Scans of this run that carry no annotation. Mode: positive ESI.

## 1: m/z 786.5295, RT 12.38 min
(723.5048,5)
(663.4531,11)
(127.0909,5)
(125.0911,16)
(124.0869,100)
(123.0881,13)

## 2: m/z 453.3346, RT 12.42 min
(453.3334,100)
(187.0360,41)

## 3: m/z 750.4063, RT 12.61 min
(747.4815,7)
(713.3806,7)
(712.3832,25)
(711.4766,5)
(711.3784,47)
(710.3823,45)
(709.3793,100)
(693.3528,12)
(117.0876,8)
(105.0736,5)

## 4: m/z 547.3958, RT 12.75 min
(547.3950,32)
(545.5316,15)
(545.3668,16)
(298.3472,100)

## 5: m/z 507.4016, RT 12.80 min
(507.4002,100)
(492.5475,39)
(465.3749,36)
(283.3202,27)
(282.3168,60)
(258.2806,64)
(254.2844,69)

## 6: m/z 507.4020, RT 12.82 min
(507.4003,100)
(504.2921,16)
(492.5525,30)
(469.3825,17)
(286.3296,15)
(284.2957,15)
(282.3116,46)
(254.2845,29)

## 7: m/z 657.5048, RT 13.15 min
(657.5037,100)
(617.4530,6)
(339.2896,12)
(337.2679,8)
(321.2410,7)
(307.0753,12)
(282.2798,5)

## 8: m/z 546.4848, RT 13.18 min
(546.4875,88)
(544.3915,46)
(527.4166,50)
(526.4169,98)
(298.3458,49)
(101.0714,100)

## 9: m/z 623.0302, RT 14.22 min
(623.0278,100)
(558.0117,40)
(540.0087,89)
(477.9883,55)
(475.9966,43)
(457.9788,16)
(455.9863,27)
(415.9767,47)
(393.9700,30)
(373.9635,16)
(353.9542,16)
(351.9656,16)
(349.9638,15)
(331.9495,21)
(329.9580,23)
(316.9404,16)
(309.9496,14)
(291.9408,20)
(289.9424,16)
(267.9395,15)
(248.9839,17)
(243.9409,14)

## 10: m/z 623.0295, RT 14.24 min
(623.0312,87)
(559.0372,17)
(558.0163,71)
(541.0025,31)
(540.0048,100)
(477.9925,93)
(475.9919,42)
(455.9881,27)
(415.9739,27)
(413.9753,42)
(411.9872,23)
(395.9647,23)
(393.9709,24)
(391.9693,33)
(353.9574,25)
(349.9671,18)
(329.9588,30)
(291.9427,26)
(290.9299,17)
(289.9426,25)
(246.9232,21)
(125.9885,23)

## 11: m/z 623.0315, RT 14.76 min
(623.0312,96)
(558.0075,57)
(541.0071,28)
(540.0010,100)
(478.9773,20)
(477.9904,58)
(475.9936,22)
(455.9851,25)
(415.9689,22)
(413.9716,56)
(393.9688,48)
(391.9753,37)
(371.9747,22)
(353.9547,27)
(333.9524,25)
(309.9514,24)
(289.9481,26)
(287.9477,28)
(274.9293,21)
(269.9360,41)
(245.9359,19)
(243.9365,19)

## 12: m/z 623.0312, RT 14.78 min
(623.0278,100)
(558.0137,64)
(540.9969,13)
(540.0038,94)
(477.9888,43)
(475.9903,30)
(457.9743,12)
(455.9803,34)
(415.9736,20)
(413.9780,19)
(395.9585,15)
(393.9724,23)
(351.9595,18)
(331.9540,46)
(291.9371,16)
(290.9295,21)
(289.9437,13)
(274.9401,13)
(269.9356,12)
(247.9928,12)
(204.9790,15)
(125.9910,17)

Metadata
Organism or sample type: Homo sapiens
Acquired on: maXis
Study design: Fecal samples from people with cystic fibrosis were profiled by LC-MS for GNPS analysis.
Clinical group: cystic fibrosis
Material: feces
Study: CF Fecal study
Keywords: cystic fibrosis, fecal
Accession: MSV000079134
